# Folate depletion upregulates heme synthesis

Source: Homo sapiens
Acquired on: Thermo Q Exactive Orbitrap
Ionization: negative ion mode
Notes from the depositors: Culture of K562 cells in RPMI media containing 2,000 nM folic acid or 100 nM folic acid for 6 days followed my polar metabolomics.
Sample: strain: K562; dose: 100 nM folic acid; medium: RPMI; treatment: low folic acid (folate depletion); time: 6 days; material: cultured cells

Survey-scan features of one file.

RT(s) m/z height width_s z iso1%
651 323.079 1.5e5 10 - -
651 300.036 1.4e5 12 - -
651 257.041 1.3e5 10 - -
651 319.030 1.2e5 11 - -
651 113.024 1.2e5 15 - -
651 256.046 1.2e5 7 - -
651 255.051 1.2e5 17 - -
651 416.024 1.2e5 7 - -
651 280.977 1.2e5 22 - -
651 205.052 1.1e5 13 - -
651 335.062 1.1e5 14 - -
651 393.083 1.1e5 5 - -
651 249.042 9.7e4 15 - -
651 379.069 9.3e4 9 - -
651 156.030 9.1e4 13 - -
651 361.089 9.0e4 9 - -
651 506.045 9.0e4 10 - -
651 215.020 8.6e4 13 - -
651 285.025 8.4e4 12 - -
651 105.048 7.9e4 17 - -
651 431.099 7.9e4 6 - -
651 494.095 7.8e4 6 - -
651 459.070 7.6e4 9 - -
651 348.057 7.5e4 9 - -
652 367.105 6.6e5 7 1 15
652 509.095 2.8e5 9 1 30
652 366.109 1.8e5 6 - -
652 496.057 1.6e5 9 - -
652 275.040 1.4e5 13 - -
652 647.917 1.1e5 11 1 37
652 284.022 7.7e4 6 - -
653 353.036 7.7e5 10 1 13
653 146.009 5.5e5 13 - -
653 353.507 5.0e5 9 2 32
653 312.463 4.1e5 9 2 22
653 210.041 3.9e5 13 - -
653 625.935 3.7e5 14 - -
653 394.080 3.4e5 7 - -
653 191.020 3.2e5 19 - -
653 74.025 3.0e5 11 - -
653 235.013 2.8e5 14 - -
653 230.030 2.6e5 11 - -
653 383.026 2.5e5 14 - -
653 338.073 2.1e5 8 - -
653 254.913 2.1e5 9 - -
653 236.902 1.3e5 6 - -
653 228.014 1.3e5 25 - -
653 524.106 1.3e5 7 - -
653 535.036 1.2e5 12 - -
653 360.057 1.2e5 12 - -
653 161.009 1.2e5 24 - -
653 228.028 1.2e5 7 - -
653 204.051 1.1e5 15 - -
653 162.041 1.1e5 11 - -
653 273.072 1.1e5 9 - -
653 264.072 1.1e5 13 - -
653 436.073 1.1e5 10 - -
653 234.062 1.1e5 9 - -
653 349.053 9.5e4 6 - -
653 361.496 8.7e4 5 - -
653 467.045 7.8e4 15 - -
653 369.057 7.8e4 9 - -
653 168.030 7.7e4 22 - -
654 247.046 3.6e5 10 - -
654 342.522 8.4e4 7 - -
654 459.057 7.5e4 6 - -
655 708.024 5.6e5 13 1 37
655 349.022 5.1e5 11 1 14
655 460.053 3.3e5 7 1 23
655 537.053 2.7e5 7 1 23
655 119.035 1.8e5 13 - -
655 433.042 1.2e5 9 - -
655 199.170 1.2e5 487 - -
655 328.937 1.2e5 22 - -
655 483.021 1.1e5 9 - -
655 270.025 9.8e4 19 - -
655 439.052 8.4e4 10 - -
655 576.948 8.4e4 6 - -
655 452.048 8.2e4 7 - -
656 292.067 1.0e5 10 - -
656 421.042 9.9e4 9 - -
656 534.053 9.3e4 10 1 35
656 406.503 8.6e4 9 - -
657 264.473 7.0e5 10 - -
657 516.972 6.8e5 10 2 32
657 350.041 5.1e5 30 - -
657 261.025 3.0e5 16 1 11
657 307.031 2.2e5 18 - -
657 248.041 1.5e5 16 - -
657 549.938 1.4e5 15 1 32
657 348.026 1.3e5 7 - -
657 426.982 1.3e5 16 1 29
657 814.020 1.3e5 9 - -
657 626.937 1.3e5 7 1 63
657 561.946 1.2e5 12 - -
657 552.063 1.2e5 27 1 26
657 393.905 1.1e5 12 - -
657 528.458 1.0e5 12 - -
657 264.976 1.0e5 9 - -
657 87.045 8.6e4 15 - -
657 346.056 8.1e4 12 - -
659 543.934 1.6e5 12 - -
659 417.022 1.4e5 15 - -
659 571.106 8.0e4 12 - -
660 184.001 7.6e5 13 - -
660 545.967 5.0e5 14 1 23
660 90.971 4.4e5 159 - -
660 117.019 3.8e5 30 - -
660 792.049 1.6e5 13 - -
660 118.014 1.2e5 11 - -
660 158.925 7.7e4 17 - -
661 367.486 1.5e5 10 - -
661 546.502 1.2e5 12 2 52
662 392.903 5.7e5 13 - -
662 135.035 4.9e5 22 - -
662 305.062 3.9e5 20 1 11
662 135.034 3.7e5 17 - -
662 735.982 3.4e5 11 1 38
662 493.071 3.1e5 10 1 15
662 379.032 2.5e5 16 - -
662 219.014 2.3e5 26 - -
662 88.988 2.2e5 13 - -
662 157.011 1.5e5 35 - -
662 134.988 1.3e5 17 - -
662 342.071 9.1e4 11 - -
662 505.948 9.1e4 10 - -
662 587.030 8.4e4 14 - -
662 186.514 8.1e4 15 - -
663 456.992 8.1e5 12 1 20
663 438.982 1.5e5 8 - -
663 307.048 1.3e5 25 1 22
664 282.019 4.7e5 12 1 9
664 319.043 3.8e5 23 - -
664 247.009 3.2e5 14 - -
664 415.036 2.1e5 16 - -
664 515.053 8.7e4 9 - -
664 207.004 8.2e4 13 - -
664 105.757 8.1e4 15 - -
664 244.961 7.5e4 11 - -
665 344.026 1.1e5 16 - -
666 228.996 3.4e5 16 1 7
666 211.001 3.2e5 17 - -
666 437.018 2.3e5 13 1 19
666 479.108 2.1e5 17 1 21
666 310.988 1.9e5 29 - -
666 171.041 1.3e5 15 - -
666 135.072 1.1e5 26 - -
666 422.984 8.4e4 13 - -
667 243.025 1.0e5 11 - -
668 144.030 2.5e5 13 - -
668 203.020 2.5e5 15 - -
668 348.038 2.3e5 10 - -
668 188.020 2.0e5 15 - -
668 353.047 1.7e5 8 - -
668 135.038 1.5e5 19 - -
668 100.040 1.4e5 13 - -
668 289.115 1.3e5 11 - -
668 189.051 1.3e5 11 - -
668 121.041 7.5e4 11 - -
669 362.017 4.5e5 11 1 10
669 375.029 1.3e5 8 - -
669 536.068 1.3e5 14 - -
669 361.021 1.1e5 9 - -
669 459.000 9.6e4 13 - -
669 425.998 7.6e4 12 - -
670 132.030 8.3e5 15 - -
670 742.070 5.2e5 13 1 25
670 105.038 3.3e5 13 - -
670 103.051 2.1e5 13 - -
670 704.987 2.1e5 13 1 29
670 361.033 1.9e5 7 - -
670 309.506 1.8e5 14 2 19
670 320.043 1.7e5 10 - -
670 273.996 1.3e5 8 - -
670 261.072 9.0e4 12 - -
672 406.024 9.3e4 11 - -
673 233.030 1.9e5 12 - -
673 437.037 1.3e5 12 1 21
673 349.053 1.0e5 28 1 34
673 276.053 9.4e4 12 - -
673 620.022 8.2e4 13 - -
674 245.030 2.1e5 14 1 12
675 112.988 6.9e5 13 - -
675 306.046 6.5e5 15 - -
675 221.030 4.7e5 13 1 10
675 175.036 2.8e5 15 - -
675 113.996 2.1e5 13 - -
675 177.040 1.8e5 17 - -
675 251.041 1.7e5 17 - -
675 317.062 1.3e5 23 - -
675 467.045 1.1e5 12 1 18
675 234.062 9.0e4 13 - -
676 431.047 8.4e4 19 - -
677 289.020 1.4e5 16 1 14
677 500.068 1.2e5 15 - -
677 151.038 1.1e5 13 - -
677 263.040 1.0e5 35 - -
678 455.094 2.1e5 14 1 20
679 249.025 4.1e5 11 1 9
679 341.015 3.2e5 13 1 16
